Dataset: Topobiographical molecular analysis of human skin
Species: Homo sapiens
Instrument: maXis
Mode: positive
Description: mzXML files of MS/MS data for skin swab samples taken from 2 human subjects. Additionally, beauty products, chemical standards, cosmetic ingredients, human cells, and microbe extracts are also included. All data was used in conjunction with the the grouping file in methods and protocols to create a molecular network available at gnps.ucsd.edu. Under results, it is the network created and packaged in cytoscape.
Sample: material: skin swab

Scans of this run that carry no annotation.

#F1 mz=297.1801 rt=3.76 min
strong (>30%): 280.1413 279.1373 275.2636 251.1475 238.0917 237.0905
medium (5-30%): 281.1458 261.1196 257.2486 251.1071 213.0919 211.0749 209.1198 165.0642

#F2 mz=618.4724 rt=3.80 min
strong (>30%): 463.1688 461.2965 439.2629 410.7154 371.1197 369.8835 337.1147 312.0301 308.1893 307.1519 173.1160 147.0989 129.0920 117.0894

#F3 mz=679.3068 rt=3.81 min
strong (>30%): 365.1357 337.1045
medium (5-30%): 367.1481 366.1387 338.1067 335.1825
weak (<5%): 525.4971 516.1638 405.0017 389.1631 365.1906 336.1863 249.0608 232.0691

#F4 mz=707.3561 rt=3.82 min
strong (>30%): 365.1364
medium (5-30%): 600.8571 587.3754 474.7937 461.0404 441.2361 420.2266 367.1433 366.1388 365.1859 348.1977 343.7305 221.1458 131.0843

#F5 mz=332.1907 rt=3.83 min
strong (>30%): 149.0591 105.0339
medium (5-30%): 300.0948 299.0951 295.1925 271.0956 255.0686 241.0450 229.0502 227.0866 213.0532 181.0601 174.9624 150.0595

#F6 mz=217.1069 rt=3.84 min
strong (>30%): 189.0551 173.0802 135.1157 105.0331
medium (5-30%): 215.0241 184.1044 156.0701 137.8970 125.0947 122.0734 117.0690 117.0001 112.0851 111.0414

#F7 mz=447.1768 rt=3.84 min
strong (>30%): 331.1166 249.0754 217.0483
medium (5-30%): 386.1306 385.1280 383.1137 332.1213 330.1112 251.1625 238.0605 205.0851 190.0616 173.0582 145.0647

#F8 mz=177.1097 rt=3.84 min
strong (>30%): 105.0332
medium (5-30%): 170.0514 165.0430 163.1301 153.0201 149.0353 147.0298 129.0228 123.0435 115.0535 106.0358 96.9952 93.0725

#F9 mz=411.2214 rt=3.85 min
strong (>30%): 217.0831
medium (5-30%): 311.1221 223.0799 218.0860
weak (<5%): 373.0941 359.1144 312.1232 305.0606 232.0860 224.0829 214.0723 197.0094 160.9891 105.0334

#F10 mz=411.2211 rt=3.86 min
strong (>30%): 217.0832
medium (5-30%): 218.0884
weak (<5%): 409.2253 305.0504 227.0627 223.0794 201.1705 201.0352 195.0339 193.1228 181.0596 149.0182 131.0843 127.0736

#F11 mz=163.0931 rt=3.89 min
strong (>30%): 105.0332
medium (5-30%): 106.0378
weak (<5%): 161.1631 149.0085 135.0427 133.1043 130.0393 129.0233 127.0929 125.0948 121.0257 104.9796 91.0524

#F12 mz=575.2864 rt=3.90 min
strong (>30%): 338.1068 337.1045 261.1084
medium (5-30%): 366.1363 365.1355 262.1109
weak (<5%): 573.2910 572.3021 457.3086 339.2081 200.9957 151.0810 113.0598 108.0906

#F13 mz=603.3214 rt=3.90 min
strong (>30%): 366.1393 365.1373
medium (5-30%): 367.1396 262.1132 261.1096
weak (<5%): 534.5466 455.2700 398.0738 395.1043 290.8865 243.1520 183.1266 168.0938 155.0782

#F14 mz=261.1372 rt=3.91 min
strong (>30%): 259.0941 245.2226 243.1380 241.0869 238.0803 181.0955 179.1423 145.0237
medium (5-30%): 225.0389 196.9600 161.0949 138.9872 127.0794 123.0816

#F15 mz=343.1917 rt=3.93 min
strong (>30%): 164.0796 163.0756 105.0331
medium (5-30%): 341.2669 327.2712 292.0982 248.0984 234.1119 201.1168 165.0851 161.0621 153.0901 133.1019 106.0370

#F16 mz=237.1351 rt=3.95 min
strong (>30%): 163.0742 105.0325
medium (5-30%): 222.0898 219.0956 216.0866 204.0456 192.8740 164.0820 133.1042 133.0858 132.0671 123.0374 117.0969 106.0356

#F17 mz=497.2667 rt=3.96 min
strong (>30%): 261.1104
medium (5-30%): 391.1471 337.1049 323.1679 282.1141 281.1142 262.1131 219.0755 217.1083 173.0818 155.0712 111.0435
weak (<5%): 435.1721 253.1184

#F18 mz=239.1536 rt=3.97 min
strong (>30%): 163.0756 105.0331
medium (5-30%): 164.0780
weak (<5%): 237.1071 193.1308 165.0804 123.0416 106.0354

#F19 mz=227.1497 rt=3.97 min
strong (>30%): 191.1163 185.0821 184.0153 167.1720 149.0607 105.0331
medium (5-30%): 218.0960 207.1071 183.9829 163.9436 125.0568 115.0065 111.1126 109.0994

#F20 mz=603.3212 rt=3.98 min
strong (>30%): 365.1359
medium (5-30%): 366.1396 262.1127 261.1094
weak (<5%): 542.6620 508.1051 489.3203 407.2050 407.0645 368.1427 367.1463 363.1806 218.1371 215.0152

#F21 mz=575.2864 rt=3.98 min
strong (>30%): 337.1044 261.1091
medium (5-30%): 358.0852 338.1086
weak (<5%): 552.6747 530.1877 381.0901 365.1328 340.0702 337.2039 262.1115 215.0224 178.9992 163.1071

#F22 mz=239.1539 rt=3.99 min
strong (>30%): 163.0755 105.0333
medium (5-30%): 164.0788
weak (<5%): 165.0807 107.0412 106.0367

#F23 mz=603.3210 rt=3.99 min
strong (>30%): 366.1374 365.1354
medium (5-30%): 262.1119 261.1093
weak (<5%): 433.2498 392.7245 367.1448 344.0512 328.1890 322.1908 294.8433 277.0702 241.1115 189.1262

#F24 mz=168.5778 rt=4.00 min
strong (>30%): 166.0569 153.0917 125.0962 111.0438 107.0845 105.0322 101.0216 99.0435
medium (5-30%): 157.0527 135.0806 129.0255 111.0854 106.0345 93.0725

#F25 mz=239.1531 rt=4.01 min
strong (>30%): 163.0753 105.0331
medium (5-30%): 237.1026 164.0806 106.0373
weak (<5%): 237.2342 217.0814 197.1134 165.0817 159.0748 126.0639 123.9676 119.0489 107.0368

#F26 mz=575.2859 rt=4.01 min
strong (>30%): 337.1036 261.1092
medium (5-30%): 365.1342 338.1065 262.1126
weak (<5%): 489.3689 475.7167 434.0943 366.1446 339.1096 215.0245 193.1254 158.1084 105.1079

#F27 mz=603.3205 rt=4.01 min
strong (>30%): 366.1373 365.1362
medium (5-30%): 601.2386 505.9698 405.1176 386.9226 363.1804 261.1096 247.0722 203.1133 179.0677
weak (<5%): 362.1997 315.1881 309.1393

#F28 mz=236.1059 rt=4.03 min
strong (>30%): 163.0750 163.0273 155.0698 105.0332
medium (5-30%): 230.0742 214.0823 185.0482 185.0135 145.0154 141.0201 139.0052 123.0101 117.0898 111.0461

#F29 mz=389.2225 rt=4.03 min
strong (>30%): 389.2202 375.2095 345.1522 269.2071 261.1275 245.0698 236.0822 217.1053 189.0112 173.0798 157.0875 156.0923 155.0685 132.0602

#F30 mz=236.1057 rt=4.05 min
strong (>30%): 163.0749
medium (5-30%): 117.0905 105.0335
weak (<5%): 225.0953 217.1057 214.0881 171.1178 163.0269 155.0707 146.0203 141.0204 123.0445 111.0435 100.9888

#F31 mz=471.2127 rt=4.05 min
strong (>30%): 261.1067
medium (5-30%): 467.3280 388.1710 373.2710 319.0613 314.1828 296.2000 238.0892 236.0793 233.0804 185.9622 149.0932 115.0747 111.0434

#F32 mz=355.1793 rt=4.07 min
strong (>30%): 258.0979 236.0790
medium (5-30%): 353.1970 333.6937 333.0620 269.0800 260.1026 253.1088 244.0873 238.0709 207.0527 150.9806 150.0659 123.1166

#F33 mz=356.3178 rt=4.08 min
strong (>30%): 325.9237 284.0869 259.1032 258.0981 236.0860 235.0906 221.9210 200.0355 175.1149 163.0755 155.0855 139.0105 137.0973 105.0320

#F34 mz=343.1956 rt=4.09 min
strong (>30%): 163.0750 105.0332
medium (5-30%): 315.8874 305.1044 291.1949 245.1042 164.0794 140.0509
weak (<5%): 337.1748 309.2124 256.1227 106.0417 104.8980 80.9401

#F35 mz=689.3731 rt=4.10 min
strong (>30%): 680.5432 589.7096 536.3173 473.1876 433.2621 404.0818 386.2425 356.2159 345.1490 264.2749 259.0792 225.1521 132.0900 105.0325

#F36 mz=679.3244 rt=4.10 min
strong (>30%): 366.1393 365.1355 337.1036
medium (5-30%): 455.2102 369.1977 367.1394 365.1965 353.2343 338.1075 217.1048 173.0792 143.1074 109.0994 97.1049

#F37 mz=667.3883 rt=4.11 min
strong (>30%): 649.3026 433.2067 217.1075 155.0710
medium (5-30%): 650.3057 606.2874 434.2142 389.1779 353.2310 323.1710 261.1281 173.0811 137.0578 111.0429

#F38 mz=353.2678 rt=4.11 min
strong (>30%): 351.2104 322.1087 300.1032 289.1104 282.9655 266.1204 236.0811 234.1218 214.0819 195.1337 184.0882 181.0633 119.0846 111.0419

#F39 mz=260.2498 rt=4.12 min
strong (>30%): 199.1687
medium (5-30%): 258.0957 254.1285 241.1640 200.1737 197.9153 192.0879 185.1499 155.1414 137.1323 125.0947 107.0491 106.0867 105.0305

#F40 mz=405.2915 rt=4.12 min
strong (>30%): 387.2376 245.1387 227.1273
medium (5-30%): 388.2387 370.2272 369.2229 246.1457 218.1505 217.1425 213.0491 189.1100 171.1005 125.0973 107.0861

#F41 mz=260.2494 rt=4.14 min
strong (>30%): 258.2239 258.1696 258.0866 230.1467 218.1226 209.1552 199.1692 179.1103 178.0767 135.0809 125.0569 122.1063 121.1022 106.0821

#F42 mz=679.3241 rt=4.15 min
strong (>30%): 365.1356 337.1051
medium (5-30%): 366.1385 339.1161 338.1041
weak (<5%): 523.1751 444.0844 367.1434 361.0693 337.1895 275.0551 261.1973 167.1104 105.0386

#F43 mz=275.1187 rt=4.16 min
strong (>30%): 273.1643 242.0974 238.0587 225.0359 217.1186 210.1109 204.1337 186.0736 173.0793 163.1530 147.1166 135.0426 134.1016 131.0888

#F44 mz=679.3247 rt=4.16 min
strong (>30%): 365.1355 337.1050
medium (5-30%): 366.1400 338.1066
weak (<5%): 679.3303 619.2172 400.6561 400.0872 383.2553 370.2277 339.1098 189.1344 145.1098 99.0443

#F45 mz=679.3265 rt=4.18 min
strong (>30%): 365.1355 337.1038
medium (5-30%): 366.1371 338.1065
weak (<5%): 648.5685 465.3018 444.0959 337.1931 242.1715 225.0835 200.1255 156.0849 105.0345 91.0523

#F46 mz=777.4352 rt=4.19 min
strong (>30%): 587.1774 562.6376 502.5453 473.2004 418.1624 405.2135 363.9726 353.2015 339.2003 338.1064 257.1004 216.0719 191.0669 161.0645

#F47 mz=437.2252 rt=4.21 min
strong (>30%): 435.2659 378.1579 377.1568
medium (5-30%): 405.0814 400.1187 307.1498 299.1019 295.1540 255.1023 245.1414 235.1360 181.0490 149.0617 105.0671

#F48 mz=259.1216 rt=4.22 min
strong (>30%): 257.1929 239.0904 232.1053 219.1043 215.0152 207.1357 205.1147 165.1218 160.9863 139.0738 137.0554 107.0799

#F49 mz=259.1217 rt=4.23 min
strong (>30%): 251.0067 236.0995 229.0712 213.0897 211.0803 194.0632 189.1645 183.0969 164.0765 163.0754 119.0933 115.0556 110.9765 109.0994

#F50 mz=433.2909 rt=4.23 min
strong (>30%): 415.2323 397.2214 245.1383 227.1268
medium (5-30%): 416.2336 398.2432 398.2133 246.1412 235.1321 189.1097 171.1002 135.0795 125.0963 107.0873

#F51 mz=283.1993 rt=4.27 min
strong (>30%): 107.0480
medium (5-30%): 265.0512 189.1281 147.0801 133.0629 121.0628 108.0540 91.0561
weak (<5%): 267.1900 260.0803 254.1507 248.1860 159.1426 148.0851

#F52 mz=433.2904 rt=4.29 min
strong (>30%): 415.2323 397.2209 245.1391 227.1272
medium (5-30%): 417.2382 416.2354 398.2251 246.1382 228.1304 189.1125 171.1051 125.0970
weak (<5%): 431.2410 399.2288

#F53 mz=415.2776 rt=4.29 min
strong (>30%): 227.1273 189.1117 171.1037
medium (5-30%): 413.2151 397.2267 267.1107 261.1120 256.1229 249.1769 235.1291 174.9625 125.0942 107.0867 97.1029

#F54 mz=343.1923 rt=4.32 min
strong (>30%): 163.0746 105.0329
medium (5-30%): 291.1936 201.0914 164.0791 137.0648 110.0693 106.0362
weak (<5%): 340.2486 236.0965 211.0659 209.1178 121.9482 95.0509

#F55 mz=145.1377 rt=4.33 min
strong (>30%): 127.1111 117.0894 103.0749
medium (5-30%): 141.0527 128.9487 122.0212 116.0794 114.9682 105.9547 104.0770 104.0080 100.0460 97.9885 84.9580

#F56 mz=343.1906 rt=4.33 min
strong (>30%): 163.0751 105.0328
medium (5-30%): 265.0188 258.1011 237.1018 164.0765
weak (<5%): 341.2531 295.2018 205.1291 189.0835 183.1076 129.0255 123.0109 106.0365

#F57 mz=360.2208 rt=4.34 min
strong (>30%): 163.0750 105.0337
medium (5-30%): 237.1039 164.0772
weak (<5%): 345.1913 343.1482 327.1704 291.7414 207.1186 190.0940 149.0157 142.9980 123.0440 106.0367

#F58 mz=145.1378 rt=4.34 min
strong (>30%): 117.0899 115.0736 109.1001 104.0811 103.0741
medium (5-30%): 127.1108 118.0930 116.8884 103.9533 99.0799 82.8980

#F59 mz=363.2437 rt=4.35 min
strong (>30%): 164.0775 163.0752 105.0340
medium (5-30%): 361.2006 345.1974 327.1786 280.1865 271.0961 243.0992 215.1145 184.0748 169.1212 95.0858 91.0542

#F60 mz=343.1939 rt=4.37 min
strong (>30%): 163.0747 105.0334
medium (5-30%): 293.2067 164.0780
weak (<5%): 311.2110 295.0823 271.1747 228.1243 209.0459 207.1816 183.0717 157.1200 129.0639 123.0484

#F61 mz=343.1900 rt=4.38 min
strong (>30%): 163.0757 105.0340
medium (5-30%): 307.1813 247.1754 164.0792 106.0361
weak (<5%): 341.2307 286.0440 263.0998 234.1210 209.1552 205.1576 185.0282 162.9448

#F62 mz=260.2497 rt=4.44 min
strong (>30%): 199.1694 106.0865
medium (5-30%): 242.2125 242.1003 242.0663 228.1302 217.0784 202.0793 200.1724 128.0584 106.0382 95.0838
weak (<5%): 185.1173 107.0934

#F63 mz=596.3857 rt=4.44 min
strong (>30%): 337.1034
medium (5-30%): 593.3298 476.2631 433.2661 395.0998 383.2045 339.1111 338.1099 281.0589 225.1551 169.0538 160.0291 122.0711 105.0333

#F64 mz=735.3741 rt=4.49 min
strong (>30%): 610.4961 451.7301 402.0422 392.1574 337.1092 291.1882 276.1113 217.1430 209.1581 194.1131 173.0767 135.0772 133.0996 97.0618

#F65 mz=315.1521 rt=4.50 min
strong (>30%): 149.0597 105.0333
medium (5-30%): 307.0768 249.0294 203.0812 163.0819 150.0630
weak (<5%): 286.0911 252.0820 215.8587 209.0948 205.1234 193.9607 150.9832

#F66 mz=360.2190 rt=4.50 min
strong (>30%): 163.0756
medium (5-30%): 164.0775 105.0340
weak (<5%): 338.6771 300.6721 298.2732 294.0927 249.1486 212.0636 207.0729 203.1775 181.0874 165.0811 157.1026

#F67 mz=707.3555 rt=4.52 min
strong (>30%): 365.1360
medium (5-30%): 627.7663 434.0947 412.9872 367.1429 366.1405 365.1954 337.1131 215.1030 139.0763
weak (<5%): 588.7111 405.2460 355.0801 183.1235

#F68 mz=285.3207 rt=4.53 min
strong (>30%): 240.2329
medium (5-30%): 241.2347
weak (<5%): 266.1497 242.2360 199.0723 198.0329 197.0130 191.1429 181.7891 151.1103 149.1347 143.8266 125.0992 106.0866

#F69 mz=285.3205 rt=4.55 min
strong (>30%): 240.2317
medium (5-30%): 241.2359 113.0586 106.0861
weak (<5%): 271.0862 248.2361 224.1717 215.0590 209.1422 202.0878 191.1219 170.9982 145.1218 91.0523

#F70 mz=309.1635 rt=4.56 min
strong (>30%): 293.0673 275.2298 270.9128 265.0932 257.1706 241.2453 240.2293 229.0290 227.0145 223.1310 211.0889 200.1367 191.1439 155.1061

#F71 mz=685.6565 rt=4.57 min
strong (>30%): 343.2972 240.2314
medium (5-30%): 543.0884 444.2321 365.2844 344.2991 314.6624 290.1780 275.0683 241.2333 139.0715 125.0969 109.0994 97.0637

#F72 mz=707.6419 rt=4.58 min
strong (>30%): 366.1399 365.1357
medium (5-30%): 559.3415 545.2915 511.0406 479.3228 367.1422 366.2752 365.2780 308.2759 268.8975 240.2307 126.0549 96.0848

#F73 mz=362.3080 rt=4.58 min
strong (>30%): 164.0790 163.0753 105.0344
medium (5-30%): 355.6570 343.1502 301.1721 289.1155 285.0965 240.2298 239.1674 215.0241 200.1311 147.0997 106.0347

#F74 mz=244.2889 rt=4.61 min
strong (>30%): 230.8589 226.1835 226.1076 217.1193 212.0836 207.1371 178.8813 163.0755 160.9862 153.1233 140.1120 113.0659 105.0347

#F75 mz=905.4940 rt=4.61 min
strong (>30%): 817.3532 755.2617 691.3265 665.2255 473.1926 463.0227 434.2058 383.1770 363.1498 188.0802 174.0850 157.1198 155.0780 131.0818

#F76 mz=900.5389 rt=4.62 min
strong (>30%): 866.4191 818.3457 817.3279 792.3417 777.3682 543.2640 539.2630 501.2445 473.1959 454.9298 433.2162 328.9527 155.0679 111.0429

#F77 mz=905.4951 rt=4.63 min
strong (>30%): 786.5939 639.4010 624.5120 606.0190 580.2892 501.1513 468.3560 429.1788 376.9679 350.9818 329.1945 313.1864 251.0570 121.1065

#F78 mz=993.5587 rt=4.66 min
strong (>30%): 990.5080 905.4046 830.2139 721.2587 586.2676 543.2452 540.2245 473.2015 399.0818 387.2045 239.1398 233.0758 195.1005 135.0796

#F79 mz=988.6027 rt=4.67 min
strong (>30%): 890.0776 865.3837 812.2554 689.2932 556.5803 539.3422 503.0138 500.9692 378.6956 281.1391 243.1132 217.1057 215.0912 147.0708

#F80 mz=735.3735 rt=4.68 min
strong (>30%): 691.3026 650.5756 577.1664 575.7582 481.2097 435.1018 419.9984 363.6999 355.8935 350.3232 324.1926 195.1033 139.0763 116.0602

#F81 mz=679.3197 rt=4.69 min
strong (>30%): 365.1366 337.1042
medium (5-30%): 444.1100 366.1398 365.1873 338.1067 105.0312
weak (<5%): 536.8611 384.2448 367.1360 366.8843 335.2466 177.0674 131.0820

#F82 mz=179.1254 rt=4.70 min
strong (>30%): 161.0949 123.0442 105.0334
medium (5-30%): 177.1150 147.0780 140.0228 131.0471 124.0474 122.9266 118.0758 113.9600 113.1189 107.0718 91.0536

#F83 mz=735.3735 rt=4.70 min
strong (>30%): 733.3928 726.3563 564.6725 548.3557 437.0988 427.2167 393.2243 365.1295 335.1736 288.2900 251.1234 203.1379 201.1197 151.0820

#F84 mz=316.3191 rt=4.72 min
strong (>30%): 149.0598 105.0324
medium (5-30%): 280.2674 275.9625 150.0644
weak (<5%): 314.0596 282.2702 282.1165 277.0337 249.0700 190.0130 185.1174 153.0865 145.0978

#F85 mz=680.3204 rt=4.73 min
strong (>30%): 365.1352 337.1047
medium (5-30%): 367.1415 366.1370 365.1912 339.1140 338.1076
weak (<5%): 600.8567 481.1439 352.1971 331.1454 183.0995 182.0867 132.0534

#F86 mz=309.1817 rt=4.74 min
strong (>30%): 277.1217 267.1029 255.0971 235.0753 229.0832 185.0954 178.0789 171.0802 162.0658 147.0451 137.0603 128.0614 105.0340 91.0554

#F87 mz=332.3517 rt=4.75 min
strong (>30%): 149.0598
medium (5-30%): 315.1848 150.0619 105.0336
weak (<5%): 309.1324 290.0392 271.3090 271.0667 197.0018 180.9697 151.0698 132.9942 127.0099 107.0430

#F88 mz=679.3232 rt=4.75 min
strong (>30%): 365.1356 337.1042
medium (5-30%): 367.1384 366.1375 338.1066
weak (<5%): 451.2697 411.0983 372.0893 339.1131 331.9022 227.0686 144.8944 141.0905 123.0419

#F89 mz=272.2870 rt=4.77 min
strong (>30%): 100.0745
medium (5-30%): 254.1540 249.0891 237.1873 235.1322 229.0743 221.1547 221.1192 214.0719 176.9827 164.0940 128.9533 116.0494 104.0689

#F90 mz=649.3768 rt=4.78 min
strong (>30%): 155.0699
medium (5-30%): 605.2797 337.1024 217.1064 173.0809 156.0735 127.0749 113.0589 111.0439
weak (<5%): 606.2837 433.2078 261.1356 137.0588 101.0590

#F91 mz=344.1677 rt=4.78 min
strong (>30%): 273.0631 251.0797 163.0750 155.0701 105.0345
medium (5-30%): 291.0765 274.0700 255.0520 214.0892 163.0265 145.0167 127.0744 111.0436 106.0369
